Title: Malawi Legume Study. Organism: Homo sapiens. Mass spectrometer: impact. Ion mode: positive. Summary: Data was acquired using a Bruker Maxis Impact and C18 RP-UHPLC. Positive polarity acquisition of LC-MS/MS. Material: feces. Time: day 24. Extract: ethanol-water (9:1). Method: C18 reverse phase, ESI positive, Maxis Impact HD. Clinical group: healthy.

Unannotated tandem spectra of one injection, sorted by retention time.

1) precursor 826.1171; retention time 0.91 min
| Mass | INTENSITY |
| :--- | :--- |
| 205.0662 | 71 |
| 205.0958 | 235 |
| 206.0908 | 78 |
| 373.9713 | 78 |
| 455.1036 | 69 |
| 478.0156 | 74 |
| 545.4752 | 78 |
| 622.0298 | 999 |
| 623.0244 | 235 |
| 644.0148 | 164 |

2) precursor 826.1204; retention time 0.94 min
| Mass | INTENSITY |
| :--- | :--- |
| 188.0685 | 123 |
| 205.0951 | 211 |
| 206.1003 | 65 |
| 393.9782 | 63 |
| 540.0083 | 75 |
| 558.0131 | 49 |
| 622.0287 | 999 |
| 623.0326 | 90 |
| 624.0276 | 65 |
| 644.0222 | 86 |

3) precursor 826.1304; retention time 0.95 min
| Mass | INTENSITY |
| :--- | :--- |
| 146.0608 | 56 |
| 188.0710 | 262 |
| 189.0738 | 94 |
| 205.0999 | 234 |
| 254.8875 | 53 |
| 413.9702 | 57 |
| 477.9945 | 90 |
| 520.0024 | 62 |
| 622.0289 | 999 |
| 623.0184 | 199 |

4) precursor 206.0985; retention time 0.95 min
| Mass | INTENSITY |
| :--- | :--- |
| 118.0647 | 113 |
| 130.0654 | 37 |
| 132.0799 | 57 |
| 144.0795 | 136 |
| 146.0598 | 391 |
| 147.0642 | 37 |
| 159.0900 | 126 |
| 170.0590 | 47 |
| 188.0695 | 999 |
| 189.0729 | 105 |

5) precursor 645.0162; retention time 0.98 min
| Mass | INTENSITY |
| :--- | :--- |
| 227.0782 | 490 |
| 369.3454 | 660 |
| 403.8640 | 829 |
| 445.3021 | 528 |
| 461.3672 | 528 |
| 487.7568 | 547 |
| 519.4771 | 509 |
| 567.1437 | 528 |
| 570.9251 | 584 |
| 645.0247 | 999 |

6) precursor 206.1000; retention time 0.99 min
| Mass | INTENSITY |
| :--- | :--- |
| 118.0654 | 81 |
| 132.0801 | 42 |
| 143.0721 | 32 |
| 144.0801 | 94 |
| 146.0594 | 257 |
| 147.0626 | 19 |
| 159.0910 | 69 |
| 170.0597 | 25 |
| 188.0692 | 999 |
| 189.0714 | 139 |

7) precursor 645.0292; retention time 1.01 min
| Mass | INTENSITY |
| :--- | :--- |
| 250.0271 | 860 |
| 375.0531 | 722 |
| 456.9706 | 832 |
| 474.7363 | 804 |
| 500.3465 | 999 |
| 518.2722 | 999 |
| 531.3087 | 860 |
| 546.7681 | 943 |
| 589.2576 | 832 |
| 624.0230 | 777 |

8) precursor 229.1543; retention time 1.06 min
| Mass | INTENSITY |
| :--- | :--- |
| 86.0986 | 693 |
| 97.9892 | 56 |
| 116.0712 | 982 |
| 117.0745 | 64 |
| 129.0613 | 71 |
| 170.1176 | 51 |
| 170.9927 | 58 |
| 181.9486 | 65 |
| 201.0070 | 83 |
| 229.1522 | 999 |

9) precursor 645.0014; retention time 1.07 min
| Mass | INTENSITY |
| :--- | :--- |
| 147.0459 | 402 |
| 284.0324 | 500 |
| 416.5087 | 708 |
| 421.5009 | 555 |
| 431.9776 | 485 |
| 474.8780 | 513 |
| 504.8493 | 416 |
| 516.4905 | 458 |
| 553.0255 | 430 |
| 645.0078 | 999 |

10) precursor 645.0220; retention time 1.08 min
| Mass | INTENSITY |
| :--- | :--- |
| 265.9975 | 777 |
| 299.0058 | 888 |
| 337.2188 | 721 |
| 337.9464 | 721 |
| 430.4143 | 833 |
| 477.7731 | 694 |
| 485.7106 | 916 |
| 486.8088 | 721 |
| 621.9886 | 999 |
| 622.0367 | 833 |

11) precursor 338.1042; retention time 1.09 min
| Mass | INTENSITY |
| :--- | :--- |
| 85.0806 | 355 |
| 118.0485 | 368 |
| 130.0659 | 999 |
| 193.0011 | 368 |
| 271.2079 | 381 |
| 272.1560 | 394 |
| 283.3378 | 408 |
| 292.0814 | 381 |
| 314.9290 | 368 |
| 331.2112 | 552 |

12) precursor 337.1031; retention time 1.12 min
| Mass | INTENSITY |
| :--- | :--- |
| 120.0802 | 34 |
| 130.0640 | 179 |
| 192.0366 | 28 |
| 205.0372 | 23 |
| 205.9868 | 24 |
| 295.9306 | 30 |
| 300.1386 | 29 |
| 306.0240 | 26 |
| 318.1587 | 33 |
| 337.1036 | 999 |

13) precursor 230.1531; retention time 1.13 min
| Mass | INTENSITY |
| :--- | :--- |
| 86.0992 | 640 |
| 116.0717 | 999 |
| 117.0736 | 136 |
| 142.0638 | 71 |
| 171.0414 | 111 |
| 175.0248 | 84 |
| 179.0347 | 96 |
| 189.9531 | 87 |
| 191.0439 | 87 |
| 230.1544 | 204 |

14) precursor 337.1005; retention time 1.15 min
| Mass | INTENSITY |
| :--- | :--- |
| 113.0305 | 40 |
| 124.9882 | 47 |
| 130.0662 | 115 |
| 131.0701 | 57 |
| 189.9908 | 53 |
| 213.1645 | 51 |
| 231.0869 | 45 |
| 250.9391 | 65 |
| 302.8597 | 42 |
| 337.1026 | 999 |

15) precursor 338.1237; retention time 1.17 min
| Mass | INTENSITY |
| :--- | :--- |
| 131.0731 | 999 |
| 172.0314 | 490 |
| 200.0050 | 454 |
| 220.0176 | 545 |
| 239.9517 | 800 |
| 273.9951 | 636 |
| 317.8959 | 636 |
| 328.6530 | 472 |
| 331.2086 | 709 |
| 336.1465 | 709 |

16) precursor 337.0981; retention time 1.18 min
| Mass | INTENSITY |
| :--- | :--- |
| 130.0393 | 217 |
| 130.0648 | 999 |
| 222.0154 | 297 |
| 251.0444 | 348 |
| 273.1626 | 188 |
| 279.1217 | 188 |
| 285.0609 | 188 |
| 314.1502 | 261 |
| 327.9320 | 239 |
| 331.2211 | 304 |

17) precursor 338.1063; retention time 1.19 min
| Mass | INTENSITY |
| :--- | :--- |
| 129.9671 | 192 |
| 130.0651 | 853 |
| 131.9508 | 177 |
| 213.9152 | 177 |
| 217.0703 | 184 |
| 261.0380 | 269 |
| 310.9594 | 161 |
| 331.2144 | 261 |
| 336.1551 | 154 |
| 338.1081 | 999 |

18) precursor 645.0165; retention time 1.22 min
| Mass | INTENSITY |
| :--- | :--- |
| 314.8258 | 473 |
| 363.1428 | 486 |
| 438.7524 | 432 |
| 474.7339 | 459 |
| 475.2541 | 392 |
| 491.0608 | 365 |
| 533.0192 | 473 |
| 536.3672 | 513 |
| 557.1670 | 419 |
| 645.0124 | 999 |

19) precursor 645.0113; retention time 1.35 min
| Mass | INTENSITY |
| :--- | :--- |
| 263.0128 | 666 |
| 296.9572 | 518 |
| 346.3825 | 463 |
| 378.9924 | 685 |
| 440.9117 | 463 |
| 452.1219 | 500 |
| 498.6088 | 518 |
| 537.4789 | 555 |
| 542.2542 | 796 |
| 645.0120 | 999 |

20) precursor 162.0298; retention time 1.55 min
| Mass | INTENSITY |
| :--- | :--- |
| 131.9800 | 580 |
| 134.0619 | 742 |
| 139.9794 | 645 |
| 147.9803 | 806 |
| 153.0031 | 613 |
| 153.0276 | 902 |
| 157.0109 | 677 |
| 160.0842 | 677 |
| 162.0326 | 999 |

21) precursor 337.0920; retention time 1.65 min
| Mass | INTENSITY |
| :--- | :--- |
| 130.0650 | 999 |
| 174.0547 | 194 |
| 201.0822 | 181 |
| 208.8261 | 201 |
| 221.0224 | 215 |
| 282.8247 | 194 |
| 311.1917 | 268 |
| 313.2025 | 201 |
| 321.2250 | 248 |
| 331.2158 | 201 |

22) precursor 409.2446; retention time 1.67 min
| Mass | INTENSITY |
| :--- | :--- |
| 98.0594 | 89 |
| 126.0557 | 199 |
| 195.1119 | 141 |
| 215.1369 | 587 |
| 216.1405 | 47 |
| 312.1875 | 368 |
| 313.1917 | 65 |
| 339.2268 | 37 |
| 366.2033 | 43 |
| 409.2425 | 999 |

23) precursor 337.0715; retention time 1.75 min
| Mass | INTENSITY |
| :--- | :--- |
| 130.0639 | 999 |
| 172.9495 | 479 |
| 184.9775 | 356 |
| 219.0189 | 356 |
| 230.9462 | 493 |
| 244.0439 | 356 |
| 256.0269 | 465 |
| 257.0605 | 424 |
| 274.9719 | 370 |
| 329.3767 | 520 |

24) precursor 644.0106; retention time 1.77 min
| Mass | INTENSITY |
| :--- | :--- |
| 305.9755 | 84 |
| 399.9382 | 119 |
| 415.8913 | 124 |
| 420.9771 | 97 |
| 483.0536 | 119 |
| 483.9370 | 119 |
| 530.2529 | 84 |
| 569.9985 | 95 |
| 589.8658 | 140 |
| 644.0110 | 999 |

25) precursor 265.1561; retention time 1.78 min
| Mass | INTENSITY |
| :--- | :--- |
| 146.0382 | 141 |
| 149.0576 | 92 |
| 161.9568 | 76 |
| 177.0541 | 999 |
| 185.1148 | 81 |
| 223.0081 | 71 |
| 243.0146 | 81 |
| 248.1272 | 128 |
| 249.7997 | 86 |
| 265.1521 | 497 |

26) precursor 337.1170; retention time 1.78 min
| Mass | INTENSITY |
| :--- | :--- |
| 133.0585 | 648 |
| 163.0570 | 444 |
| 178.9311 | 555 |
| 190.9422 | 537 |
| 213.0333 | 463 |
| 299.1855 | 611 |
| 312.9282 | 722 |
| 330.9269 | 518 |
| 331.2115 | 999 |
| 335.1786 | 463 |

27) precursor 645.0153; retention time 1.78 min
| Mass | INTENSITY |
| :--- | :--- |
| 259.9886 | 645 |
| 261.1583 | 666 |
| 312.9243 | 666 |
| 365.2071 | 666 |
| 372.8401 | 624 |
| 424.7290 | 874 |
| 486.0815 | 874 |
| 600.9279 | 666 |
| 612.9886 | 645 |
| 645.0145 | 999 |

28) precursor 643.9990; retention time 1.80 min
| Mass | INTENSITY |
| :--- | :--- |
| 204.0832 | 93 |
| 292.0664 | 93 |
| 423.4778 | 126 |
| 488.6728 | 105 |
| 490.1252 | 96 |
| 556.9303 | 93 |
| 577.0207 | 134 |
| 585.9188 | 99 |
| 640.9804 | 140 |
| 644.0078 | 999 |

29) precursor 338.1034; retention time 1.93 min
| Mass | INTENSITY |
| :--- | :--- |
| 129.9933 | 703 |
| 138.1025 | 721 |
| 166.0767 | 629 |
| 271.8685 | 573 |
| 278.9477 | 573 |
| 306.0256 | 573 |
| 314.9132 | 832 |
| 326.9950 | 666 |
| 327.1023 | 573 |
| 336.1669 | 999 |

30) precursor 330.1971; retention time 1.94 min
| Mass | INTENSITY |
| :--- | :--- |
| 86.0997 | 999 |
| 111.0758 | 241 |
| 156.0793 | 336 |
| 171.9237 | 181 |
| 183.1169 | 171 |
| 183.1491 | 879 |
| 184.1504 | 457 |
| 211.1011 | 171 |
| 211.1458 | 336 |
| 274.1531 | 221 |

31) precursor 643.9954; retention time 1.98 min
| Mass | INTENSITY |
| :--- | :--- |
| 115.0918 | 508 |
| 145.0312 | 561 |
| 168.0581 | 473 |
| 312.0609 | 999 |
| 337.1141 | 526 |
| 349.0056 | 473 |
| 416.1041 | 876 |
| 449.0932 | 666 |
| 514.0807 | 491 |
| 545.9634 | 631 |

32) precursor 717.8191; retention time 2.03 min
| Mass | INTENSITY |
| :--- | :--- |
| 138.0554 | 999 |
| 168.0635 | 298 |
| 186.0756 | 123 |
| 204.0850 | 327 |
| 226.1266 | 129 |
| 261.1278 | 129 |
| 366.1368 | 398 |
| 704.3649 | 152 |
| 705.3755 | 181 |
| 708.6993 | 129 |

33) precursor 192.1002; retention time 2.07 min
| Mass | INTENSITY |
| :--- | :--- |
| 82.0727 | 102 |
| 105.9629 | 95 |
| 134.0446 | 123 |
| 135.0378 | 102 |
| 150.0903 | 99 |
| 151.0969 | 65 |
| 167.9761 | 92 |
| 170.9623 | 112 |
| 181.9510 | 89 |
| 192.0969 | 999 |

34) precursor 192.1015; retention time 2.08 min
| Mass | INTENSITY |
| :--- | :--- |
| 107.0422 | 82 |
| 129.0315 | 113 |
| 135.0462 | 215 |
| 144.9621 | 75 |
| 146.9946 | 79 |
| 160.0335 | 106 |
| 177.0180 | 79 |
| 178.0882 | 79 |
| 187.9755 | 79 |
| 192.1002 | 999 |

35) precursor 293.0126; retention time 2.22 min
| Mass | INTENSITY |
| :--- | :--- |
| 92.0502 | 75 |
| 147.0396 | 49 |
| 221.0319 | 55 |
| 245.0242 | 48 |
| 248.9958 | 48 |
| 253.0888 | 81 |
| 259.0870 | 49 |
| 264.9872 | 57 |
| 268.9636 | 53 |
| 293.0105 | 999 |

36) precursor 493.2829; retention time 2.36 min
| Mass | INTENSITY |
| :--- | :--- |
| 145.0302 | 54 |
| 147.0487 | 44 |
| 155.1201 | 48 |
| 204.1012 | 38 |
| 214.1870 | 33 |
| 251.0717 | 128 |
| 265.0822 | 36 |
| 266.0849 | 40 |
| 491.1627 | 38 |
| 493.2809 | 999 |

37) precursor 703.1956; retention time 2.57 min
| Mass | INTENSITY |
| :--- | :--- |
| 162.0541 | 999 |
| 190.0462 | 247 |
| 190.2113 | 101 |
| 208.0544 | 186 |
| 316.0746 | 159 |
| 334.0912 | 94 |
| 352.1080 | 107 |
| 392.0754 | 117 |
| 667.1663 | 103 |
| 703.2027 | 220 |

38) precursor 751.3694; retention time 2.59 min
| Mass | INTENSITY |
| :--- | :--- |
| 138.0544 | 496 |
| 144.0644 | 148 |
| 168.0625 | 298 |
| 186.0741 | 235 |
| 199.1083 | 186 |
| 204.0855 | 424 |
| 366.1369 | 999 |
| 367.1355 | 190 |
| 545.2949 | 285 |
| 751.3772 | 92 |

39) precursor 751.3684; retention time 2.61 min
| Mass | INTENSITY |
| :--- | :--- |
| 126.0554 | 143 |
| 138.0547 | 442 |
| 144.0663 | 92 |
| 168.0641 | 387 |
| 181.0957 | 155 |
| 186.0752 | 188 |
| 204.0849 | 535 |
| 366.1382 | 999 |
| 367.1434 | 118 |
| 545.2936 | 367 |

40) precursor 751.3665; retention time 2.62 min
| Mass | INTENSITY |
| :--- | :--- |
| 126.0550 | 162 |
| 138.0547 | 425 |
| 168.0653 | 389 |
| 186.0732 | 112 |
| 199.1100 | 86 |
| 204.0840 | 574 |
| 366.1379 | 999 |
| 367.1451 | 81 |
| 545.2948 | 250 |
| 546.2950 | 96 |

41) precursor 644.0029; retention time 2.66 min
| Mass | INTENSITY |
| :--- | :--- |
| 303.0402 | 713 |
| 303.0708 | 731 |
| 340.9311 | 553 |
| 347.0250 | 588 |
| 349.0487 | 999 |
| 408.9828 | 588 |
| 425.1442 | 607 |
| 565.0997 | 624 |
| 592.2126 | 696 |
| 608.4929 | 571 |

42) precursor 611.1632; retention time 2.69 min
| Mass | INTENSITY |
| :--- | :--- |
| 120.0808 | 54 |
| 287.0428 | 53 |
| 303.0504 | 999 |
| 304.0538 | 191 |
| 307.9834 | 41 |
| 414.6718 | 44 |
| 465.0998 | 101 |
| 531.1400 | 49 |
| 573.7936 | 41 |
| 609.1519 | 51 |

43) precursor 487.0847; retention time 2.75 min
| Mass | INTENSITY |
| :--- | :--- |
| 129.0654 | 95 |
| 324.0209 | 165 |
| 325.1755 | 98 |
| 392.2807 | 98 |
| 392.9014 | 95 |
| 395.0488 | 144 |
| 415.9886 | 101 |
| 443.2154 | 98 |
| 474.5459 | 107 |
| 487.0830 | 999 |

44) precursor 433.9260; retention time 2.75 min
| Mass | INTENSITY |
| :--- | :--- |
| 86.0995 | 90 |
| 147.0433 | 999 |
| 156.0764 | 79 |
| 177.0532 | 79 |
| 204.1001 | 488 |
| 221.1223 | 86 |
| 275.1713 | 140 |
| 292.2020 | 407 |
| 304.0549 | 74 |
| 394.4406 | 75 |

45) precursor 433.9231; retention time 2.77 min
| Mass | INTENSITY |
| :--- | :--- |
| 119.0492 | 104 |
| 147.0434 | 999 |
| 203.1150 | 35 |
| 204.1009 | 521 |
| 221.1289 | 48 |
| 274.1834 | 47 |
| 275.1715 | 82 |
| 292.2011 | 315 |
| 396.2234 | 32 |
| 396.8943 | 37 |

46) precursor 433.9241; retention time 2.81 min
| Mass | INTENSITY |
| :--- | :--- |
| 86.0985 | 178 |
| 126.0545 | 113 |
| 147.0434 | 999 |
| 156.0754 | 173 |
| 204.1012 | 409 |
| 221.1276 | 117 |
| 275.1685 | 141 |
| 291.0551 | 101 |
| 292.2037 | 366 |
| 348.1198 | 108 |

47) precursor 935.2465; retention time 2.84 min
| Mass | INTENSITY |
| :--- | :--- |
| 177.0554 | 777 |
| 178.0598 | 235 |
| 303.0505 | 392 |
| 313.0941 | 85 |
| 321.0898 | 97 |
| 339.1078 | 999 |
| 340.1075 | 197 |
| 547.1321 | 87 |
| 569.3997 | 90 |
| 889.4346 | 102 |

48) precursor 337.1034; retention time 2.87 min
| Mass | INTENSITY |
| :--- | :--- |
| 86.0974 | 134 |
| 147.0583 | 68 |
| 169.0246 | 62 |
| 187.0961 | 64 |
| 193.1176 | 60 |
| 326.0367 | 74 |
| 326.0968 | 72 |
| 331.2121 | 77 |
| 335.2207 | 89 |
| 337.1033 | 999 |

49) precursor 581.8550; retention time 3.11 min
| Mass | INTENSITY |
| :--- | :--- |
| 211.1391 | 125 |
| 215.1355 | 247 |
| 312.1924 | 207 |
| 404.4896 | 113 |
| 409.2481 | 197 |
| 429.0191 | 132 |
| 466.4639 | 153 |
| 525.3047 | 153 |
| 580.2952 | 110 |
| 581.8541 | 999 |

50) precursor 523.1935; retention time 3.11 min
| Mass | INTENSITY |
| :--- | :--- |
| 86.0987 | 106 |
| 145.0271 | 123 |
| 146.0321 | 91 |
| 149.0620 | 138 |
| 177.0527 | 999 |
| 255.1112 | 410 |
| 301.1151 | 577 |
| 302.1183 | 101 |
| 345.1118 | 269 |
| 451.0639 | 91 |

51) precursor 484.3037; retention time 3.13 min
| Mass | INTENSITY |
| :--- | :--- |
| 110.0723 | 110 |
| 143.0814 | 61 |
| 156.0741 | 143 |
| 275.1949 | 68 |
| 310.8499 | 61 |
| 431.2370 | 70 |
| 438.3030 | 111 |
| 440.3048 | 127 |
| 464.2794 | 63 |
| 484.3042 | 999 |

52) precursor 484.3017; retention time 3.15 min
| Mass | INTENSITY |
| :--- | :--- |
| 86.0972 | 50 |
| 137.0806 | 49 |
| 147.0383 | 61 |
| 156.0755 | 93 |
| 363.2218 | 48 |
| 369.7295 | 48 |
| 409.2259 | 48 |
| 438.2923 | 193 |
| 482.2835 | 101 |
| 484.2999 | 999 |

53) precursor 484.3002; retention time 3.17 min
| Mass | INTENSITY |
| :--- | :--- |
| 110.0726 | 113 |
| 156.0741 | 132 |
| 211.1224 | 62 |
| 301.9521 | 64 |
| 352.1918 | 80 |
| 428.9495 | 65 |
| 438.2932 | 72 |
| 461.5421 | 103 |
| 461.7643 | 70 |
| 484.3009 | 999 |

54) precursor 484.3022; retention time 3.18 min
| Mass | INTENSITY |
| :--- | :--- |
| 110.0702 | 63 |
| 151.1158 | 38 |
| 226.0390 | 38 |
| 287.0284 | 41 |
| 328.8792 | 36 |
| 438.2537 | 48 |
| 438.2980 | 177 |
| 442.9714 | 38 |
| 482.2822 | 43 |
| 484.3019 | 999 |

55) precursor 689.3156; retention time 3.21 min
| Mass | INTENSITY |
| :--- | :--- |
| 120.0826 | 669 |
| 131.0700 | 340 |
| 136.0749 | 823 |
| 159.0927 | 362 |
| 162.0925 | 351 |
| 191.1196 | 417 |
| 305.1245 | 252 |
| 513.2930 | 269 |
| 613.3519 | 329 |
| 689.3129 | 999 |

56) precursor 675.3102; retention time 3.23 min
| Mass | INTENSITY |
| :--- | :--- |
| 130.0649 | 741 |
| 136.0750 | 945 |
| 137.0788 | 505 |
| 147.0439 | 494 |
| 159.0902 | 999 |
| 197.1086 | 462 |
| 231.1139 | 612 |
| 285.1252 | 559 |
| 325.1139 | 451 |
| 650.5840 | 494 |

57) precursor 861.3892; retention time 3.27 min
| Mass | INTENSITY |
| :--- | :--- |
| 120.0793 | 103 |
| 159.0922 | 98 |
| 184.0800 | 103 |
| 303.1421 | 118 |
| 414.1577 | 94 |
| 460.1118 | 87 |
| 849.8705 | 87 |
| 852.8759 | 96 |
| 859.3742 | 98 |
| 861.3873 | 999 |

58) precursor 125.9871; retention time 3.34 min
| Mass | INTENSITY |
| :--- | :--- |
| 82.0687 | 63 |
| 84.9613 | 999 |
| 98.9914 | 58 |
| 102.9722 | 226 |

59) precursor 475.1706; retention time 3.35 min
| Mass | INTENSITY |
| :--- | :--- |
| 198.1298 | 82 |
| 241.1312 | 94 |
| 250.9293 | 67 |
| 271.1437 | 146 |
| 272.1422 | 73 |
| 299.1383 | 999 |
| 300.1421 | 236 |
| 311.1626 | 65 |
| 371.1243 | 67 |
| 475.1655 | 234 |

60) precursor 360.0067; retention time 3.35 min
| Mass | INTENSITY |
| :--- | :--- |
| 121.0657 | 187 |
| 129.1412 | 166 |
| 155.1173 | 139 |
| 273.1928 | 311 |
| 274.1745 | 216 |
| 291.2008 | 231 |
| 297.1194 | 154 |
| 326.0091 | 151 |
| 344.2692 | 999 |
| 345.2541 | 507 |

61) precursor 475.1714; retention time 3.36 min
| Mass | INTENSITY |
| :--- | :--- |
| 208.1111 | 40 |
| 211.1189 | 53 |
| 225.0987 | 82 |
| 226.1053 | 39 |
| 254.1168 | 36 |
| 271.1454 | 86 |
| 299.1378 | 999 |
| 300.1394 | 228 |
| 377.0352 | 41 |
| 475.1703 | 461 |

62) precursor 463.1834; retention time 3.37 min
| Mass | INTENSITY |
| :--- | :--- |
| 147.0505 | 53 |
| 150.0590 | 130 |
| 184.0282 | 27 |
| 184.9226 | 28 |
| 335.1999 | 28 |
| 354.0181 | 27 |
| 402.3839 | 34 |
| 448.1412 | 27 |
| 460.9573 | 26 |
| 463.1815 | 999 |

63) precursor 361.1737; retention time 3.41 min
| Mass | INTENSITY |
| :--- | :--- |
| 133.1002 | 303 |
| 205.9208 | 224 |
| 218.0725 | 272 |
| 243.1275 | 218 |
| 255.1113 | 999 |
| 258.0141 | 248 |
| 269.1250 | 406 |
| 297.1231 | 230 |
| 315.1383 | 484 |
| 344.2686 | 254 |

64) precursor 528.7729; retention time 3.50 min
| Mass | INTENSITY |
| :--- | :--- |
| 305.0798 | 151 |
| 316.1818 | 143 |
| 324.0354 | 179 |
| 336.2181 | 155 |
| 373.1788 | 131 |
| 399.1921 | 131 |
| 441.6594 | 127 |
| 447.9557 | 135 |
| 457.2069 | 167 |
| 528.7721 | 999 |

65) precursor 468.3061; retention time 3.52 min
| Mass | INTENSITY |
| :--- | :--- |
| 136.0061 | 74 |
| 236.0024 | 58 |
| 281.7933 | 70 |
| 318.0913 | 77 |
| 389.3798 | 59 |
| 409.1744 | 52 |
| 450.2455 | 59 |
| 465.7031 | 84 |
| 466.2941 | 129 |
| 468.3070 | 999 |

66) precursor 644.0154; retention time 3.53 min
| Mass | INTENSITY |
| :--- | :--- |
| 159.0739 | 110 |
| 404.1471 | 110 |
| 460.0477 | 110 |
| 468.4685 | 113 |
| 585.7382 | 107 |
| 597.1606 | 113 |
| 611.1439 | 103 |
| 619.2258 | 103 |
| 641.0378 | 113 |
| 644.0087 | 999 |

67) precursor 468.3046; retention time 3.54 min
| Mass | INTENSITY |
| :--- | :--- |
| 156.0728 | 87 |
| 192.9345 | 62 |
| 306.2409 | 64 |
| 338.0718 | 72 |
| 384.2235 | 72 |
| 401.0132 | 64 |
| 422.3208 | 103 |
| 441.2295 | 62 |
| 466.2879 | 128 |
| 468.3076 | 999 |

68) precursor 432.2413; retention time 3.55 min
| Mass | INTENSITY |
| :--- | :--- |
| 151.1100 | 92 |
| 165.0901 | 92 |
| 205.0540 | 63 |
| 293.2090 | 999 |
| 294.2140 | 217 |
| 414.2368 | 103 |
| 430.1903 | 63 |
| 430.2320 | 274 |
| 430.2975 | 69 |
| 432.2421 | 413 |

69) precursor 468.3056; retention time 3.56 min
| Mass | INTENSITY |
| :--- | :--- |
| 110.0723 | 92 |
| 121.0841 | 89 |
| 156.0802 | 222 |
| 187.1559 | 108 |
| 215.1425 | 81 |
| 420.0153 | 84 |
| 422.2952 | 179 |
| 437.1422 | 87 |
| 466.2901 | 84 |
| 468.3061 | 999 |

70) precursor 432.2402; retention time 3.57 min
| Mass | INTENSITY |
| :--- | :--- |
| 99.0795 | 60 |
| 119.0892 | 55 |
| 139.1081 | 59 |
| 151.1122 | 104 |
| 293.2089 | 999 |
| 294.2118 | 390 |
| 314.1295 | 68 |
| 414.2229 | 73 |
| 430.2230 | 171 |
| 432.2426 | 391 |

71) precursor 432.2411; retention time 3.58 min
| Mass | INTENSITY |
| :--- | :--- |
| 109.1049 | 62 |
| 139.1100 | 95 |
| 151.1108 | 197 |
| 173.1158 | 156 |
| 232.0950 | 57 |
| 275.2001 | 77 |
| 293.2094 | 999 |
| 294.2135 | 275 |
| 414.2261 | 126 |
| 432.2394 | 426 |

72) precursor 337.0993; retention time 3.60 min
| Mass | INTENSITY |
| :--- | :--- |
| 84.9371 | 648 |
| 119.0523 | 675 |
| 156.0717 | 783 |
| 173.9136 | 675 |
| 221.0018 | 999 |
| 221.0763 | 729 |
| 245.1224 | 729 |
| 265.8329 | 756 |
| 285.7674 | 972 |
| 297.1292 | 756 |

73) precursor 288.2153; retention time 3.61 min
| Mass | INTENSITY |
| :--- | :--- |
| 85.0302 | 345 |
| 147.0323 | 41 |
| 186.0178 | 30 |
| 210.0475 | 37 |
| 229.1467 | 186 |
| 230.1420 | 39 |
| 245.0066 | 29 |
| 255.0454 | 37 |
| 265.0576 | 28 |
| 288.2138 | 999 |

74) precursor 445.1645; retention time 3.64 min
| Mass | INTENSITY |
| :--- | :--- |
| 187.0752 | 81 |
| 213.1291 | 85 |
| 267.0642 | 66 |
| 289.1768 | 100 |
| 321.0793 | 70 |
| 339.2083 | 76 |
| 410.1260 | 87 |
| 428.1318 | 999 |
| 429.1331 | 276 |
| 445.1590 | 425 |

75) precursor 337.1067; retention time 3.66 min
| Mass | INTENSITY |
| :--- | :--- |
| 141.0644 | 81 |
| 143.9959 | 81 |
| 248.9483 | 76 |
| 265.1577 | 111 |
| 277.1443 | 119 |
| 298.1346 | 94 |
| 300.9604 | 99 |
| 306.0645 | 89 |
| 319.2499 | 94 |
| 337.1052 | 999 |

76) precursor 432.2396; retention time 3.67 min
| Mass | INTENSITY |
| :--- | :--- |
| 240.1039 | 73 |
| 258.1177 | 42 |
| 286.1140 | 42 |
| 293.2108 | 230 |
| 304.1201 | 160 |
| 305.1198 | 71 |
| 397.2225 | 36 |
| 414.2313 | 160 |
| 416.2269 | 53 |
| 432.2405 | 999 |

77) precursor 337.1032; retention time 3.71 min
| Mass | INTENSITY |
| :--- | :--- |
| 106.0360 | 81 |
| 119.0843 | 95 |
| 136.9214 | 75 |
| 174.0526 | 101 |
| 222.9934 | 75 |
| 252.1017 | 115 |
| 285.9442 | 104 |
| 288.1089 | 89 |
| 319.1663 | 95 |
| 337.1059 | 999 |

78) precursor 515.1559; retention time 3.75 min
| Mass | INTENSITY |
| :--- | :--- |
| 177.0543 | 999 |
| 178.0569 | 114 |
| 203.1022 | 108 |
| 241.1508 | 102 |
| 299.1357 | 228 |
| 303.0918 | 268 |
| 330.9999 | 114 |
| 361.0845 | 102 |
| 466.6959 | 102 |
| 498.2410 | 105 |

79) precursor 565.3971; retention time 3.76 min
| Mass | INTENSITY |
| :--- | :--- |
| 110.0763 | 110 |
| 251.1451 | 110 |
| 264.0254 | 165 |
| 269.0617 | 117 |
| 350.4326 | 113 |
| 399.0658 | 110 |
| 400.3258 | 117 |
| 511.5313 | 110 |
| 544.9438 | 110 |
| 565.4005 | 999 |

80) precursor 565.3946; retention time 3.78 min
| Mass | INTENSITY |
| :--- | :--- |
| 175.1156 | 169 |
| 222.0647 | 128 |
| 295.2147 | 149 |
| 300.1630 | 149 |
| 323.8978 | 121 |
| 410.3387 | 149 |
| 433.4848 | 128 |
| 471.2893 | 114 |
| 517.6639 | 128 |
| 565.3991 | 999 |

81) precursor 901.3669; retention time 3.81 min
| Mass | INTENSITY |
| :--- | :--- |
| 177.0545 | 209 |
| 254.0806 | 109 |
| 469.6855 | 69 |
| 565.1929 | 71 |
| 595.1914 | 87 |
| 625.8812 | 106 |
| 737.4793 | 67 |
| 822.0138 | 67 |
| 898.4200 | 98 |
| 901.3622 | 999 |

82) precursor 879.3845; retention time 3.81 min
| Mass | INTENSITY |
| :--- | :--- |
| 177.0531 | 999 |
| 318.0416 | 146 |
| 323.0957 | 286 |
| 411.1817 | 159 |
| 418.0721 | 118 |
| 439.1812 | 233 |
| 441.0490 | 128 |
| 615.2400 | 255 |
| 623.3658 | 109 |
| 879.3815 | 299 |

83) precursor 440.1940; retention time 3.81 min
| Mass | INTENSITY |
| :--- | :--- |
| 145.0275 | 256 |
| 147.0417 | 95 |
| 165.0679 | 118 |
| 177.0538 | 999 |
| 178.0543 | 80 |
| 241.0890 | 86 |
| 280.0729 | 101 |
| 291.0650 | 80 |
| 372.1439 | 110 |
| 390.3777 | 75 |

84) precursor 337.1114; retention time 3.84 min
| Mass | INTENSITY |
| :--- | :--- |
| 84.0448 | 804 |
| 131.0047 | 721 |
| 138.9938 | 777 |
| 145.0072 | 610 |
| 148.0513 | 971 |
| 199.1415 | 694 |
| 235.0990 | 749 |
| 304.0618 | 999 |
| 325.2053 | 804 |
| 332.2234 | 804 |

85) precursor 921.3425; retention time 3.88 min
| Mass | INTENSITY |
| :--- | :--- |
| 146.0635 | 168 |
| 297.1188 | 435 |
| 304.9665 | 155 |
| 460.1336 | 122 |
| 477.5828 | 122 |
| 583.2589 | 999 |
| 584.2621 | 303 |
| 727.2896 | 181 |
| 759.2800 | 208 |
| 921.3397 | 956 |

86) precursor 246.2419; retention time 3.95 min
| Mass | INTENSITY |
| :--- | :--- |
| 93.0725 | 50 |
| 124.0944 | 52 |
| 144.9865 | 46 |
| 186.9968 | 52 |
| 209.0142 | 59 |
| 214.8212 | 48 |
| 217.0100 | 46 |
| 227.1894 | 108 |
| 228.2315 | 94 |
| 246.2404 | 999 |

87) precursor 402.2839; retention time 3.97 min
| Mass | INTENSITY |
| :--- | :--- |
| 143.0023 | 59 |
| 170.0491 | 59 |
| 196.9707 | 54 |
| 338.0072 | 66 |
| 344.1214 | 55 |
| 355.1121 | 67 |
| 357.9539 | 57 |
| 365.3034 | 69 |
| 377.0021 | 59 |
| 402.2837 | 999 |

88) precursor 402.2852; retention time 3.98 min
| Mass | INTENSITY |
| :--- | :--- |
| 134.9288 | 81 |
| 137.1324 | 97 |
| 148.1265 | 79 |
| 155.1533 | 72 |
| 156.1468 | 68 |
| 181.1618 | 83 |
| 185.9649 | 89 |
| 261.2761 | 79 |
| 400.2785 | 70 |
| 402.2849 | 999 |

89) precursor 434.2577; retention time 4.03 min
| Mass | INTENSITY |
| :--- | :--- |
| 151.1087 | 133 |
| 240.1094 | 123 |
| 258.1093 | 113 |
| 277.2120 | 127 |
| 293.2167 | 166 |
| 295.2269 | 515 |
| 304.1188 | 215 |
| 396.2176 | 135 |
| 414.2321 | 207 |
| 432.2425 | 999 |

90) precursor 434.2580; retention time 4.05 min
| Mass | INTENSITY |
| :--- | :--- |
| 151.1115 | 101 |
| 240.1064 | 210 |
| 293.2124 | 353 |
| 294.2144 | 147 |
| 295.2262 | 690 |
| 296.2292 | 167 |
| 304.1176 | 230 |
| 414.2327 | 252 |
| 432.2399 | 999 |
| 434.2542 | 219 |

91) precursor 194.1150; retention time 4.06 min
| Mass | INTENSITY |
| :--- | :--- |
| 95.0506 | 65 |
| 109.9618 | 91 |
| 122.0367 | 121 |
| 135.0435 | 230 |
| 136.0409 | 65 |
| 155.8979 | 74 |
| 163.0288 | 71 |
| 175.1101 | 82 |
| 190.0475 | 85 |
| 194.1160 | 999 |

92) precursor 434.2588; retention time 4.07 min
| Mass | INTENSITY |
| :--- | :--- |
| 170.1044 | 125 |
| 293.2145 | 375 |
| 295.2268 | 948 |
| 296.2251 | 183 |
| 316.1601 | 123 |
| 399.2336 | 118 |
| 414.2293 | 164 |
| 414.2965 | 215 |
| 432.2398 | 999 |
| 434.2553 | 220 |

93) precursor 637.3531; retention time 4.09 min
| Mass | INTENSITY |
| :--- | :--- |
| 133.0506 | 134 |
| 147.0748 | 165 |
| 223.1484 | 115 |
| 461.3239 | 999 |
| 461.7950 | 111 |
| 462.3274 | 452 |
| 479.3400 | 111 |
| 515.6231 | 108 |
| 560.0456 | 111 |
| 637.3560 | 856 |

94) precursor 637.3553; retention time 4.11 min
| Mass | INTENSITY |
| :--- | :--- |
| 177.0568 | 134 |
| 222.1026 | 131 |
| 293.1676 | 94 |
| 461.3216 | 999 |
| 462.3065 | 154 |
| 479.3377 | 108 |
| 546.1449 | 120 |
| 617.0743 | 103 |
| 634.2189 | 103 |
| 637.3621 | 731 |

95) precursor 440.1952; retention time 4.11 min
| Mass | INTENSITY |
| :--- | :--- |
| 145.0233 | 109 |
| 146.0292 | 143 |
| 177.0530 | 999 |
| 178.0594 | 90 |
| 265.0761 | 61 |
| 312.1122 | 64 |
| 325.1021 | 109 |
| 327.1837 | 63 |
| 381.3000 | 66 |
| 413.2125 | 77 |

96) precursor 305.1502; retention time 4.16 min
| Mass | INTENSITY |
| :--- | :--- |
| 98.9769 | 115 |
| 105.0698 | 123 |
| 161.1351 | 104 |
| 215.0781 | 90 |
| 223.0966 | 96 |
| 233.1270 | 129 |
| 287.1391 | 94 |
| 289.1273 | 100 |
| 296.1397 | 125 |
| 305.1495 | 999 |

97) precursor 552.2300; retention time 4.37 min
| Mass | INTENSITY |
| :--- | :--- |
| 359.2862 | 227 |
| 395.2231 | 334 |
| 413.2342 | 734 |
| 498.3357 | 169 |
| 504.7976 | 127 |
| 511.2018 | 324 |
| 512.2086 | 324 |
| 529.2168 | 999 |
| 530.2149 | 393 |
| 548.2169 | 131 |

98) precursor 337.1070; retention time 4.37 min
| Mass | INTENSITY |
| :--- | :--- |
| 147.0406 | 100 |
| 165.0061 | 79 |
| 204.1198 | 76 |
| 222.9708 | 72 |
| 234.9673 | 86 |
| 238.1563 | 83 |
| 246.9398 | 74 |
| 304.0488 | 107 |
| 331.2199 | 114 |
| 337.1025 | 999 |

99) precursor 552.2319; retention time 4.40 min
| Mass | INTENSITY |
| :--- | :--- |
| 175.1443 | 232 |
| 395.2090 | 164 |
| 413.2307 | 658 |
| 414.2351 | 213 |
| 431.2475 | 374 |
| 493.1890 | 406 |
| 511.2081 | 454 |
| 511.6234 | 148 |
| 529.2171 | 999 |
| 530.2172 | 619 |

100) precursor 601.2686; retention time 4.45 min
| Mass | INTENSITY |
| :--- | :--- |
| 161.1319 | 138 |
| 225.1370 | 105 |
| 255.1486 | 132 |
| 286.1202 | 102 |
| 299.1390 | 999 |
| 300.1409 | 294 |
| 303.1389 | 138 |
| 388.3323 | 129 |
| 545.3502 | 108 |
| 552.8860 | 117 |

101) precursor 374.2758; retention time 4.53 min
| Mass | INTENSITY |
| :--- | :--- |
| 145.1012 | 66 |
| 159.1160 | 73 |
| 199.1474 | 82 |
| 213.1626 | 81 |
| 239.1783 | 135 |
| 245.1527 | 90 |
| 254.2020 | 81 |
| 355.2621 | 999 |
| 356.2652 | 302 |
| 374.2766 | 89 |

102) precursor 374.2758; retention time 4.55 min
| Mass | INTENSITY |
| :--- | :--- |
| 145.1012 | 50 |
| 159.1168 | 49 |
| 213.1633 | 65 |
| 239.1779 | 96 |
| 245.1517 | 89 |
| 254.2014 | 64 |
| 337.2520 | 54 |
| 355.2621 | 999 |
| 356.2663 | 321 |
| 374.2762 | 96 |

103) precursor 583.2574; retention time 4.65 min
| Mass | INTENSITY |
| :--- | :--- |
| 177.0521 | 67 |
| 225.1030 | 57 |
| 238.1093 | 63 |
| 297.1203 | 404 |
| 298.1263 | 56 |
| 299.1272 | 59 |
| 435.1758 | 75 |
| 476.1615 | 58 |
| 510.2372 | 63 |
| 583.2531 | 999 |

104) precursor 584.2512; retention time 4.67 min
| Mass | INTENSITY |
| :--- | :--- |
| 208.0948 | 92 |
| 225.0990 | 109 |
| 238.1079 | 140 |
| 297.1209 | 999 |
| 298.1187 | 97 |
| 299.1415 | 171 |
| 331.2187 | 111 |
| 361.8941 | 107 |
| 378.1869 | 107 |
| 506.0344 | 109 |

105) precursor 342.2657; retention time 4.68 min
| Mass | INTENSITY |
| :--- | :--- |
| 85.0307 | 334 |
| 121.0266 | 103 |
| 127.0504 | 89 |
| 141.0538 | 89 |
| 240.2289 | 379 |
| 249.0673 | 86 |
| 297.1476 | 95 |
| 331.2267 | 111 |
| 332.1201 | 89 |
| 342.2616 | 999 |

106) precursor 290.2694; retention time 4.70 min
| Mass | INTENSITY |
| :--- | :--- |
| 83.0857 | 95 |
| 118.0909 | 95 |
| 174.9415 | 85 |
| 232.1311 | 95 |
| 242.2463 | 183 |
| 243.2499 | 134 |
| 257.9933 | 118 |
| 285.1242 | 98 |
| 288.2386 | 101 |
| 290.2664 | 999 |

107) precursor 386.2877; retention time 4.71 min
| Mass | INTENSITY |
| :--- | :--- |
| 85.0321 | 123 |
| 144.1095 | 123 |
| 165.1647 | 153 |
| 200.9991 | 100 |
| 215.0287 | 110 |
| 290.1077 | 103 |
| 310.1255 | 113 |
| 322.1837 | 123 |
| 354.0177 | 113 |
| 386.2868 | 999 |

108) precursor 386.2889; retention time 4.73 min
| Mass | INTENSITY |
| :--- | :--- |
| 81.0783 | 101 |
| 109.1041 | 126 |
| 124.1233 | 92 |
| 135.1230 | 129 |
| 147.1205 | 95 |
| 266.2060 | 113 |
| 267.2156 | 132 |
| 302.1657 | 107 |
| 315.9612 | 107 |
| 386.2881 | 999 |

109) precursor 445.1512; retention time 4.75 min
| Mass | INTENSITY |
| :--- | :--- |
| 133.0987 | 89 |
| 166.0920 | 84 |
| 180.9316 | 91 |
| 201.0514 | 84 |
| 267.0628 | 204 |
| 295.2288 | 180 |
| 321.0731 | 122 |
| 428.1338 | 999 |
| 429.1345 | 461 |
| 442.2818 | 122 |

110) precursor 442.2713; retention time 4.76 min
| Mass | INTENSITY |
| :--- | :--- |
| 175.0792 | 154 |
| 201.0532 | 136 |
| 212.9888 | 148 |
| 311.0961 | 166 |
| 321.0735 | 113 |
| 367.9969 | 113 |
| 372.1753 | 110 |
| 409.2880 | 113 |
| 428.1347 | 999 |
| 429.1442 | 181 |

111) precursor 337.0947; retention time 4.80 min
| Mass | INTENSITY |
| :--- | :--- |
| 95.0878 | 974 |
| 134.9272 | 999 |
| 179.0656 | 948 |
| 218.9881 | 820 |
| 238.1164 | 999 |
| 242.9059 | 794 |
| 255.1555 | 820 |
| 262.9117 | 820 |
| 282.0861 | 794 |
| 313.1723 | 846 |

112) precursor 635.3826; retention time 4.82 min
| Mass | INTENSITY |
| :--- | :--- |
| 125.0914 | 78 |
| 160.0188 | 91 |
| 333.0286 | 86 |
| 357.2537 | 103 |
| 368.9295 | 78 |
| 459.3430 | 225 |
| 460.3498 | 166 |
| 575.6406 | 88 |
| 580.1414 | 81 |
| 635.3768 | 999 |

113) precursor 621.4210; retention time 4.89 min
| Mass | INTENSITY |
| :--- | :--- |
| 245.9357 | 228 |
| 269.9367 | 144 |
| 393.9687 | 169 |
| 413.9764 | 180 |
| 455.9850 | 152 |
| 475.9922 | 235 |
| 477.9878 | 200 |
| 540.0024 | 466 |
| 558.0135 | 174 |
| 621.4191 | 999 |

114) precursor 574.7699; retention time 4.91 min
| Mass | INTENSITY |
| :--- | :--- |
| 86.1047 | 128 |
| 127.0408 | 271 |
| 279.0287 | 148 |
| 481.0878 | 260 |
| 554.2603 | 290 |
| 563.2635 | 999 |
| 563.7648 | 301 |
| 564.2725 | 154 |
| 565.2690 | 170 |
| 574.7650 | 145 |

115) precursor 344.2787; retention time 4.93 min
| Mass | INTENSITY |
| :--- | :--- |
| 85.0309 | 324 |
| 136.9282 | 80 |
| 140.0697 | 73 |
| 164.0491 | 71 |
| 219.7837 | 67 |
| 240.1352 | 71 |
| 294.0356 | 78 |
| 327.1829 | 69 |
| 342.2586 | 67 |
| 344.2766 | 999 |

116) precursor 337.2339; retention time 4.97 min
| Mass | INTENSITY |
| :--- | :--- |
| 111.9851 | 500 |
| 265.1303 | 319 |
| 271.1397 | 416 |
| 277.1714 | 472 |
| 285.9115 | 402 |
| 294.1191 | 361 |
| 294.1710 | 333 |
| 296.9279 | 444 |
| 303.0034 | 458 |
| 337.2303 | 999 |

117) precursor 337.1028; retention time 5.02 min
| Mass | INTENSITY |
| :--- | :--- |
| 169.0567 | 78 |
| 199.0812 | 80 |
| 202.0150 | 73 |
| 225.0272 | 75 |
| 229.0714 | 80 |
| 234.0062 | 80 |
| 307.0181 | 83 |
| 330.9370 | 99 |
| 335.2195 | 260 |
| 337.1021 | 999 |

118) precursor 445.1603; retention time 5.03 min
| Mass | INTENSITY |
| :--- | :--- |
| 154.0516 | 125 |
| 177.0530 | 125 |
| 201.0570 | 146 |
| 307.0508 | 137 |
| 323.2328 | 152 |
| 339.0793 | 134 |
| 355.1081 | 112 |
| 399.1719 | 128 |
| 428.1337 | 999 |
| 443.2305 | 265 |
